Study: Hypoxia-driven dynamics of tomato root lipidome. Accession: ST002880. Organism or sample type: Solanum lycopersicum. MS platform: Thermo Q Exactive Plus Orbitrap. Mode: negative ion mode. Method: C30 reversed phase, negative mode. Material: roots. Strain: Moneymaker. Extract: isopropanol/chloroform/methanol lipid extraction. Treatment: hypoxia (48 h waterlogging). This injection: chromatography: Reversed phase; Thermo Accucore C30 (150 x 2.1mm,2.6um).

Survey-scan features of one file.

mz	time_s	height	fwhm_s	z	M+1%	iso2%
116.9195	1568	3.5e5	16	-	-	-
113.0229	1568	1.6e5	5	-	-	-
214.8509	1569	1.2e5	31	-	-	-
927.7296	1574	2.5e5	8	1	62	21
901.7135	1574	6.6e4	5	1	73	23
695.6346	1575	1.5e5	7	1	58	22
333.8558	1576	8.7e4	34	-	-	-
117.9349	1577	3.1e5	8	-	-	-
209.8492	1578	2.0e5	28	-	-	-
158.9898	1578	1.0e5	24	-	-	-
211.8500	1578	9.5e4	29	-	-	-
112.9456	1578	1.9e5	10	-	-	-
915.7296	1579	3.7e5	5	1	64	23
146.9223	1580	9.5e4	5	-	-	-
783.6876	1580	1.4e5	6	1	50	16
313.0786	1580	6.8e4	5	-	-	-
112.9459	1581	1.7e5	12	-	-	-
239.0594	1581	1.2e5	5	-	-	-
112.9446	1582	1.9e5	3	-	-	-
116.9194	1583	4.0e5	4	-	-	-
127.0387	1583	7.2e4	511	-	-	-
113.0229	1584	2.2e5	8	-	-	-
103.0386	1584	1.6e5	71	-	-	-
334.8546	1584	1.0e5	35	-	-	-
117.9349	1585	3.3e5	16	-	-	-
811.7546	1585	2.4e5	6	1	52	16
287.8660	1585	1.0e5	16	-	-	-
116.9194	1587	3.8e5	21	-	-	-
294.9502	1587	2.3e5	14	1	15	-
280.8982	1587	2.3e5	13	1	10	-
927.7294	1588	2.7e5	6	1	70	22
249.9636	1588	1.9e5	11	1	21	-
113.0237	1588	1.3e5	5	-	-	-
213.9101	1590	1.6e5	54	-	-	-
220.8769	1592	5.1e5	13	-	-	-
219.8781	1592	4.9e5	12	-	-	-
216.8790	1592	4.9e5	13	-	-	-
221.8782	1592	3.1e5	12	-	-	-
224.8797	1592	3.1e5	12	-	-	-
218.8773	1592	2.9e5	12	-	-	-
190.8875	1592	2.3e5	12	-	-	-
163.8392	1592	2.2e5	10	-	-	-
162.8923	1592	1.8e5	12	-	-	-
165.8363	1592	1.7e5	9	-	-	-
187.8879	1592	1.6e5	12	-	-	-
184.8889	1592	1.5e5	12	1	14	-
146.9224	1592	1.4e5	22	-	-	-
293.0490	1592	1.4e5	10	-	-	-
170.8322	1592	1.3e5	11	-	-	-
160.8915	1592	1.3e5	12	-	-	-
159.8928	1592	1.3e5	12	-	-	-
146.9647	1592	1.2e5	12	-	-	-
264.9344	1592	1.2e5	9	-	-	-
192.8896	1592	1.1e5	10	-	-	-
156.8937	1592	1.1e5	11	-	-	-
196.8781	1592	1.1e5	13	-	-	-
195.0243	1592	9.4e4	11	-	-	-
129.9745	1592	9.2e4	10	-	-	-
189.8881	1592	8.8e4	13	-	-	-
190.8585	1592	8.7e4	12	-	-	-
183.8970	1592	8.5e4	10	-	-	-
158.8921	1592	8.3e4	11	-	-	-
168.8352	1592	8.1e4	11	-	-	-
194.8774	1592	8.0e4	13	-	-	-
144.0266	1592	7.4e4	11	-	-	-
241.8562	1592	7.3e4	12	-	-	-
193.8786	1592	6.7e4	12	-	-	-
239.0593	1594	3.7e5	5	-	-	-
313.0785	1594	2.5e5	5	-	-	-
154.9725	1594	1.7e5	11	-	-	-
165.0398	1594	1.3e5	5	-	-	-
128.9582	1594	1.3e5	281	-	-	-
223.0278	1594	9.1e4	5	-	-	-
359.0840	1594	8.6e4	5	-	-	-
285.0653	1594	7.9e4	5	-	-	-
104.6402	1597	6.6e4	4	-	-	-
145.0494	1598	2.2e5	4	-	-	-
113.0227	1598	1.8e5	9	-	-	-
113.0230	1600	1.8e5	2	-	-	-
112.9808	1600	1.5e5	9	-	-	-
915.7295	1601	5.5e5	6	1	59	20
145.0494	1601	2.2e5	15	-	-	-
112.9804	1601	1.7e5	25	-	-	-
158.9898	1601	9.3e4	20	-	-	-
811.7183	1603	8.0e4	6	1	53	22
100.9321	1604	5.9e5	9	-	-	-
117.9349	1606	3.1e5	12	-	-	-
929.7452	1606	1.9e5	6	1	56	21
239.0594	1606	1.4e5	6	-	-	-
313.0785	1606	8.7e4	6	-	-	-
165.0398	1606	6.9e4	7	-	-	-
197.9624	1609	6.0e5	7	-	-	-
222.8777	1609	4.7e5	9	-	-	-
219.8781	1609	3.0e5	10	-	-	-
220.8769	1609	2.9e5	9	-	-	-
216.8790	1609	2.9e5	11	-	-	-
224.8798	1609	1.9e5	10	-	-	-
221.8783	1609	1.8e5	11	-	-	-
218.8773	1609	1.8e5	11	-	-	-
280.8982	1609	1.5e5	9	1	13	-
146.9647	1609	1.1e5	9	-	-	-
146.9224	1609	9.6e4	10	-	-	-
184.8889	1609	8.4e4	10	-	-	-
196.8782	1609	7.5e4	11	-	-	-
163.8392	1609	7.4e4	10	-	-	-
293.0490	1609	6.8e4	6	-	-	-
210.8483	1610	2.1e5	12	-	-	-
211.8501	1610	1.0e5	12	-	-	-
180.8586	1610	6.9e4	12	-	-	-
797.7030	1611	2.0e5	5	1	59	-
112.9799	1612	1.8e5	4	-	-	-
113.0237	1612	2.3e5	11	-	-	-
929.7452	1614	2.5e5	6	1	66	23
103.0386	1614	1.4e5	5	1	6	-
112.9874	1616	1.6e5	7	-	-	-
239.0594	1616	1.3e5	5	-	-	-
313.0786	1616	7.9e4	5	1	26	-
100.9321	1617	6.2e5	14	-	-	-
117.9349	1617	2.8e5	10	-	-	-
121.0281	1617	2.2e5	99	-	-	-
258.9007	1617	2.1e5	14	-	-	-
112.9802	1617	1.8e5	14	-	-	-
112.9445	1617	1.6e5	10	-	-	-
118.9228	1617	1.3e5	14	-	-	-
723.6663	1617	1.2e5	7	1	52	21
333.8559	1617	7.2e4	13	-	-	-
200.8581	1617	7.1e4	13	-	-	-
330.8569	1617	7.0e4	7	-	-	-
112.9808	1618	1.5e5	7	-	-	-
336.8556	1618	1.2e5	8	-	-	-
839.7860	1620	2.9e5	5	1	61	18
145.0494	1620	2.5e5	40	-	-	-
112.9453	1620	1.9e5	23	-	-	-
811.7188	1620	7.0e4	6	1	58	-
222.8777	1624	5.9e5	7	-	-	-
180.9721	1624	5.8e5	6	1	3	-
220.8769	1624	4.0e5	7	-	-	-
929.7451	1624	3.9e5	5	1	62	22
219.8781	1624	3.7e5	7	-	-	-
216.8790	1624	3.3e5	13	-	-	-
221.8783	1624	2.2e5	8	-	-	-
224.8798	1624	2.1e5	8	-	-	-
154.9725	1624	2.1e5	7	-	-	-
218.8774	1624	1.9e5	13	-	-	-
190.8875	1624	1.6e5	7	-	-	-
170.8323	1624	1.4e5	7	-	-	-
195.0243	1624	1.4e5	7	-	-	-
162.8924	1624	1.3e5	28	-	-	-
146.9224	1624	1.2e5	15	-	-	-
187.8879	1624	1.2e5	13	-	-	-
264.9344	1624	1.2e5	5	-	-	-
188.8870	1624	1.1e5	8	-	-	-
165.8363	1624	1.1e5	5	-	-	-
184.8889	1624	1.1e5	7	1	14	64
196.8782	1624	1.1e5	7	-	-	-
163.8392	1624	1.1e5	6	-	-	-
168.8352	1624	1.0e5	6	-	-	-
160.8916	1624	9.9e4	7	-	-	-
156.8937	1624	9.1e4	8	-	-	-
159.8928	1624	9.1e4	13	-	-	-
144.0266	1624	7.6e4	7	-	-	-
172.8291	1624	7.5e4	6	-	-	-
194.8774	1624	7.4e4	7	-	-	-
193.8787	1624	7.2e4	7	-	-	-
129.9745	1624	7.2e4	12	-	-	-
157.0108	1624	6.9e4	6	-	-	-
239.0594	1625	1.9e5	5	-	-	-
313.0786	1625	1.5e5	5	-	-	-
165.0398	1625	8.8e4	5	-	-	-
333.8559	1631	7.2e4	13	-	-	-
100.9321	1632	5.5e5	22	-	-	-
212.8490	1632	3.2e5	13	-	-	-
206.8501	1632	1.8e5	14	-	-	-
112.9800	1632	1.8e5	13	-	-	-
208.8481	1632	1.5e5	29	-	-	-
112.9809	1632	1.5e5	9	-	-	-
113.0237	1632	1.4e5	5	-	-	-
227.9814	1632	1.4e5	13	1	25	-
211.8500	1632	1.1e5	14	-	-	-
334.8546	1632	7.2e4	14	-	-	-
112.9460	1634	1.8e5	5	-	-	-
214.8510	1634	1.5e5	14	-	-	-
146.9224	1634	9.2e4	8	-	-	-
239.0594	1635	1.9e5	5	-	-	-
313.0786	1635	1.2e5	6	-	-	-
165.0399	1635	7.6e4	6	-	-	-
944.7640	1636	1.7e5	5	-	-	-
241.8563	1637	7.7e4	13	-	-	-
294.9502	1639	2.8e5	15	1	11	-
280.8983	1639	2.3e5	8	-	-	-
146.9648	1639	1.4e5	23	-	-	-
292.8677	1639	8.6e4	28	-	-	-
243.9528	1639	7.5e4	15	-	-	-
113.0227	1640	2.2e5	10	-	-	-
112.9798	1640	1.6e5	5	-	-	-
112.9802	1640	1.5e5	11	-	-	-
146.9224	1640	9.2e4	10	-	-	-
839.7498	1641	8.6e4	6	1	55	32
943.7608	1645	5.3e5	5	1	65	24
825.7342	1647	1.2e5	5	1	56	20
957.7763	1649	6.1e5	6	1	60	23
112.9446	1649	1.5e5	10	-	-	-
113.0227	1651	2.1e5	9	-	-	-
146.9224	1653	9.0e4	8	-	-	-
239.0594	1656	1.5e5	5	-	-	-
313.0786	1656	9.8e4	5	-	-	-
957.7761	1656	3.2e5	5	1	66	22
145.0858	1656	8.6e4	1283	-	-	-
839.7497	1656	7.0e4	6	1	62	-
112.9453	1657	1.9e5	14	-	-	-
112.9802	1657	1.8e5	18	-	-	-
113.0239	1657	1.4e5	9	-	-	-
867.8174	1658	4.2e5	5	1	66	23
113.0219	1661	1.3e5	9	-	-	-
100.9321	1662	5.6e5	9	-	-	-
280.8982	1662	3.2e5	17	-	-	-
983.7917	1662	2.3e5	8	1	73	23
113.0229	1662	2.3e5	22	-	-	-
195.0243	1662	1.7e5	17	-	-	-
384.9352	1662	1.2e5	10	-	-	-
163.8392	1662	1.0e5	17	-	-	-
165.8362	1662	9.2e4	9	-	-	-
144.0266	1662	8.3e4	18	-	-	-
293.0491	1662	8.2e4	18	-	-	-
131.0701	1662	7.2e4	726	-	-	-
129.9744	1664	8.0e4	9	-	-	-
867.7809	1666	1.2e5	6	1	58	19
112.9458	1672	1.9e5	12	-	-	-
983.7918	1673	2.3e5	6	1	67	22
100.9321	1674	5.7e5	14	-	-	-
117.9349	1674	3.0e5	43	-	-	-
112.9801	1674	1.9e5	23	-	-	-
112.9444	1674	1.7e5	20	-	-	-
114.9884	1674	1.5e5	241	-	-	-
811.7547	1677	1.3e5	4	1	41	-
853.7654	1677	7.7e4	6	1	64	-
113.0234	1679	2.1e5	14	-	-	-
997.8076	1680	1.5e5	6	1	58	-
145.0495	1681	2.4e5	706	-	-	-
971.7921	1681	8.2e4	6	-	-	-
895.8489	1683	5.0e5	5	1	74	21
112.9808	1683	1.6e5	7	-	-	-
985.8075	1684	1.6e5	6	1	59	-
913.7657	1685	7.2e4	5	1	72	25
113.0221	1687	1.6e5	8	-	-	-
112.9801	1689	1.9e5	23	-	-	-
997.8079	1689	8.3e4	7	1	56	-
879.7448	1692	3.0e5	6	1	63	-
867.7811	1692	9.0e4	6	1	48	-
100.9321	1695	5.5e5	11	-	-	-
146.9648	1695	3.0e5	22	-	-	-
999.8235	1700	9.2e4	5	-	-	-
837.7707	1702	1.7e5	5	1	52	-
113.0229	1705	2.4e5	26	-	-	-
839.7836	1705	7.3e4	7	1	43	-
881.7960	1705	6.9e4	6	-	-	-
112.9801	1707	1.9e5	36	-	-	-
348.8856	1710	8.0e4	81	-	-	-
433.3686	1712	5.0e5	13	1	35	-
219.8781	1712	4.9e5	20	-	-	-
220.8769	1712	4.7e5	21	-	-	-
280.8982	1712	4.6e5	60	-	-	-
216.8790	1712	4.4e5	19	-	-	-
136.8903	1712	4.1e5	8	-	-	-
241.8562	1712	3.7e5	10	-	-	-
146.9647	1712	3.6e5	24	-	-	-
317.0057	1712	3.6e5	8	1	10	-
154.9725	1712	3.3e5	77	-	-	-
224.8798	1712	3.2e5	17	-	-	-
213.9101	1712	3.1e5	73	1	12	-
258.9007	1712	2.9e5	8	-	-	-
163.8392	1712	2.9e5	8	-	-	-
218.8773	1712	2.7e5	30	-	-	-
165.8363	1712	2.6e5	17	-	-	-
336.8554	1712	2.4e5	8	1	13	44
243.8533	1712	2.4e5	8	-	-	-
190.8875	1712	2.3e5	20	-	-	-
319.8726	1712	2.2e5	53	-	-	-
170.8322	1712	2.1e5	56	-	-	-
150.8884	1712	1.9e5	8	-	-	-
293.0491	1712	1.8e5	20	-	-	-
162.8923	1712	1.8e5	30	-	-	-
144.0266	1712	1.6e5	32	-	-	-
168.8352	1712	1.6e5	32	-	-	-
135.8935	1712	1.6e5	8	-	-	-
210.9158	1712	1.6e5	55	-	-	-
190.8585	1712	1.5e5	72	-	-	-
160.8916	1712	1.5e5	11	-	-	-
193.8787	1712	1.5e5	8	-	-	-
243.9528	1712	1.4e5	59	-	-	-
184.8889	1712	1.4e5	22	-	-	-
170.9432	1712	1.4e5	33	-	-	-
285.0315	1712	1.3e5	155	-	-	-
172.8291	1712	1.2e5	40	-	-	-
175.9803	1712	1.2e5	17	-	-	-
156.8937	1712	1.2e5	18	-	-	-
159.8928	1712	1.2e5	33	-	-	-
335.8561	1712	1.0e5	10	-	-	-
195.8787	1712	1.0e5	8	-	-	-
192.8778	1712	1.0e5	8	-	-	-
129.9744	1712	9.4e4	32	-	-	-
198.8802	1712	9.3e4	8	-	-	-
189.8882	1712	9.3e4	16	-	-	-
214.9086	1712	8.9e4	22	-	-	-
101.9323	1712	8.6e4	82	-	-	-
164.8880	1712	8.4e4	8	-	-	-
259.9007	1712	8.0e4	8	-	-	-
194.8825	1712	7.9e4	8	-	-	-
167.8332	1712	7.8e4	15	-	-	-
192.8559	1712	7.7e4	79	-	-	-
176.8581	1712	7.6e4	11	-	-	-
186.8871	1712	7.3e4	33	-	-	-
236.9207	1712	6.8e4	42	-	-	-
321.8696	1712	6.7e4	59	-	-	-
117.9350	1713	3.7e5	126	-	-	-
116.9194	1713	3.7e5	83	-	-	-
221.8783	1713	2.9e5	20	-	-	-
196.8782	1713	2.4e5	8	-	-	-
234.9235	1713	2.4e5	65	-	-	-
194.8774	1713	1.5e5	8	-	-	-
190.8793	1713	1.5e5	8	-	-	-
333.8558	1713	1.5e5	11	-	-	-
187.8880	1713	1.4e5	21	-	-	-
188.8870	1713	1.3e5	51	-	-	-
264.9344	1713	1.3e5	22	-	-	-
200.8581	1713	1.3e5	8	-	-	-
330.8569	1713	1.1e5	11	-	-	-
216.8479	1713	1.1e5	11	-	-	-
981.8267	1713	9.7e4	7	1	57	-
192.8895	1713	9.7e4	20	-	-	-
812.7868	1713	9.0e4	7	1	46	-
270.8699	1713	7.8e4	14	-	-	-
246.8523	1713	7.6e4	109	-	-	-
227.9814	1715	2.8e5	633	-	-	-
955.8118	1715	1.7e5	6	1	58	-
113.0240	1715	1.4e5	13	-	-	-
113.9875	1718	6.1e5	16	-	-	-
112.9805	1718	1.7e5	11	-	-	-
112.9800	1727	1.9e5	23	-	-	-
103.0386	1727	1.7e5	118	-	-	-
865.8012	1727	1.1e5	7	-	-	-
180.9721	1729	4.2e5	73	-	-	-
113.0226	1729	2.3e5	21	-	-	-
195.0243	1729	2.2e5	87	-	-	-
867.8177	1729	1.8e5	5	1	67	-
983.8436	1731	2.1e5	5	1	77	29
112.9883	1731	1.9e5	87	-	-	-
793.7442	1731	1.8e5	6	1	73	-
112.9452	1737	2.1e5	13	-	-	-
113.0235	1743	2.0e5	14	-	-	-
979.9057	1743	1.4e5	7	1	73	40
100.9321	1745	4.7e5	32	-	-	-
112.9801	1745	2.1e5	61	-	-	-
112.9809	1745	1.7e5	43	-	-	-
893.8331	1748	4.3e5	6	1	71	27
993.9219	1751	1.1e5	6	1	83	-
821.7754	1753	1.5e5	6	1	64	-
849.8067	1754	1.1e5	6	1	45	-
113.9875	1768	5.9e5	13	-	-	-
965.8152	1771	9.6e4	5	-	-	-
849.8068	1773	4.8e5	6	1	67	-
868.8492	1773	1.1e5	33	1	65	31
113.0227	1776	2.3e5	32	-	-	-
911.8802	1776	8.3e4	33	1	59	22
112.9464	1777	1.1e5	17	-	-	-
113.9875	1780	6.0e5	8	-	-	-
100.9321	1780	4.3e5	12	-	-	-
865.8382	1780	3.8e5	9	1	67	26
121.0281	1780	2.3e5	164	1	10	-
103.0386	1780	1.8e5	55	-	-	-
112.9801	1784	1.9e5	22	-	-	-
112.9808	1787	1.4e5	12	-	-	-
137.0232	1792	9.8e4	883	-	-	-
877.8385	1793	7.5e4	5	-	-	-
893.8698	1800	1.1e5	5	1	63	-
113.0237	1801	1.7e5	23	-	-	-
112.9461	1802	1.6e5	21	-	-	-
113.0222	1803	1.9e5	5	-	-	-
100.9321	1805	5.4e5	21	-	-	-
907.8850	1808	5.7e5	6	1	61	-
176.8581	1808	1.1e5	130	-	-	-
112.9801	1809	1.8e5	23	-	-	-
119.9456	1809	6.9e4	84	-	-	-
212.8452	1812	1.3e5	5	-	-	-
177.8591	1814	1.7e5	141	-	-	-
181.8366	1814	1.2e5	100	-	-	-
208.8481	1818	5.9e5	158	-	-	-
100.9321	1818	5.5e5	13	-	-	-
214.8510	1818	4.4e5	171	-	-	-
178.8581	1818	1.6e5	110	-	-	-
182.8606	1818	8.7e4	128	-	-	-
179.8594	1819	9.2e4	94	-	-	-
196.8538	1819	7.3e4	79	-	-	-
180.8586	1821	2.2e5	177	-	-	-
112.9883	1821	2.0e5	107	-	-	-
165.0183	1821	8.1e4	249	-	-	-
100.9321	1822	6.0e5	6	-	-	-
214.8459	1822	3.5e5	169	-	-	-
211.8501	1822	3.4e5	177	-	-	-
116.9194	1822	2.8e5	75	-	-	-
